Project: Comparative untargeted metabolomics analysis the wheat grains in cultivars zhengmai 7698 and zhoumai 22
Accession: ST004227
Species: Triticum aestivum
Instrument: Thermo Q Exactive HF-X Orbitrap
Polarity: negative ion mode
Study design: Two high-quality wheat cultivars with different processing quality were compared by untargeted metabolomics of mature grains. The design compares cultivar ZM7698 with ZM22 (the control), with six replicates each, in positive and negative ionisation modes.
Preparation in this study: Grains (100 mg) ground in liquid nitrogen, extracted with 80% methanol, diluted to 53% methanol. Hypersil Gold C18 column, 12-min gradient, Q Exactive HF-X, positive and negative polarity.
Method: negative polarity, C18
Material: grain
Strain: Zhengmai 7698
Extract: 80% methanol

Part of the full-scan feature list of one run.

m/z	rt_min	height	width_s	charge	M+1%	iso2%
159.1018	6.09	2.7e6	3	-	-	-
383.0775	6.09	2.2e6	4	-	-	-
284.9811	6.09	2.1e6	38	-	-	-
323.1500	6.09	1.6e6	2	-	-	-
245.0204	6.09	1.3e6	20	-	-	-
299.0562	6.10	4.8e6	4	-	-	-
339.0869	6.10	3.8e6	5	-	-	-
733.3660	6.10	3.6e6	8	1	37	-
228.1603	6.10	2.3e6	4	-	-	-
175.1121	6.10	2.0e6	3	-	-	-
486.2713	6.10	1.8e6	3	-	-	-
259.1916	6.10	1.5e6	5	-	-	-
171.1019	6.11	5.0e6	5	-	-	-
393.1898	6.11	3.7e6	8	-	-	-
549.3283	6.11	2.6e6	6	-	-	-
369.2283	6.11	2.4e6	18	-	-	-
361.1294	6.11	2.2e6	4	-	-	-
239.0904	6.11	2.0e6	5	-	-	-
449.0430	6.11	1.7e6	46	-	-	-
307.1916	6.11	1.4e6	4	-	-	-
405.0169	6.12	8.0e6	33	-	-	-
371.0144	6.12	5.7e6	41	-	-	-
327.0070	6.12	3.8e6	44	-	-	-
293.0037	6.12	3.7e6	50	-	-	-
310.9946	6.12	3.7e6	54	-	-	-
386.9894	6.12	3.5e6	45	-	-	-
559.3126	6.12	3.1e6	17	-	-	-
649.3812	6.12	2.3e6	9	-	-	-
358.9948	6.13	7.1e6	43	-	-	-
329.0035	6.13	5.6e6	36	-	-	-
240.9900	6.13	5.4e6	45	-	-	-
332.9981	6.13	4.6e6	50	-	-	-
418.9957	6.13	4.1e6	49	-	-	-
213.1128	6.13	4.0e6	6	-	-	-
347.0134	6.13	3.4e6	47	-	-	-
379.0201	6.13	3.1e6	48	-	-	-
391.1739	6.13	2.2e6	5	-	-	-
169.1226	6.13	1.7e6	4	-	-	-
265.1442	6.13	1.5e6	6	-	-	-
323.1864	6.14	5.1e6	16	-	-	-
295.0007	6.14	5.0e6	41	-	-	-
326.9886	6.14	5.0e6	35	-	-	-
441.2473	6.14	4.4e6	12	-	-	-
419.0327	6.14	4.3e6	32	-	-	-
367.0198	6.14	3.4e6	39	-	-	-
235.0949	6.14	2.6e6	6	-	-	-
417.0364	6.14	2.2e6	41	-	-	-
327.0254	6.14	2.0e6	49	-	-	-
381.0353	6.14	1.9e6	35	-	-	-
489.0371	6.14	1.8e6	41	-	-	-
209.1179	6.15	5.9e6	4	-	-	-
324.9919	6.15	5.5e6	45	-	-	-
415.0208	6.15	5.0e6	40	-	-	-
397.0929	6.15	4.8e6	4	-	-	-
287.0122	6.15	4.6e6	39	-	-	-
385.0106	6.15	4.3e6	43	-	-	-
335.0134	6.15	4.1e6	44	-	-	-
451.0020	6.15	4.0e6	52	-	-	-
449.0055	6.15	3.6e6	57	-	-	-
277.1057	6.15	2.8e6	2	-	-	-
527.0347	6.15	2.3e6	45	-	-	-
349.0289	6.15	2.2e6	43	-	-	-
320.9977	6.16	6.2e6	37	-	-	-
278.9875	6.16	5.5e6	21	-	-	-
286.9943	6.16	5.5e6	58	-	-	-
389.0050	6.16	5.4e6	44	-	-	-
266.9868	6.16	5.2e6	37	-	-	-
344.9978	6.16	4.1e6	43	-	-	-
288.9913	6.16	4.0e6	45	-	-	-
313.0101	6.16	3.9e6	49	-	-	-
290.9876	6.16	3.6e6	45	-	-	-
270.9814	6.16	3.1e6	39	-	-	-
295.0193	6.16	2.2e6	53	-	-	-
339.0249	6.16	2.0e6	49	-	-	-
361.0290	6.16	1.8e6	53	-	-	-
383.0508	6.16	1.3e6	13	-	-	-
246.9810	6.17	6.7e6	8	-	-	-
312.9732	6.17	6.6e6	4	-	-	-
281.0025	6.17	6.4e6	32	-	-	-
403.0207	6.17	4.3e6	38	-	-	-
292.9855	6.17	4.0e6	47	-	-	-
343.0194	6.17	3.3e6	52	-	-	-
306.9822	6.17	2.3e6	46	-	-	-
253.1081	6.17	1.5e6	2	-	-	-
521.0258	6.17	1.2e6	4	-	-	-
435.0270	6.18	3.2e6	42	-	-	-
427.0205	6.18	3.2e6	48	-	-	-
591.3390	6.18	2.5e6	5	-	-	-
467.0336	6.18	2.4e6	47	-	-	-
329.0226	6.18	2.0e6	51	-	-	-
659.3270	6.18	1.6e6	3	-	-	-
465.0367	6.18	1.2e6	4	-	-	-
437.0232	6.19	5.8e6	34	-	-	-
229.0090	6.19	4.8e6	42	-	-	-
279.1213	6.19	4.0e6	4	-	-	-
647.3654	6.19	3.9e6	8	1	39	-
347.1088	6.19	2.0e6	3	-	-	-
523.0218	6.19	1.7e6	58	-	-	-
211.1335	6.20	7.3e6	4	-	-	-
391.0013	6.20	6.7e6	46	-	-	-
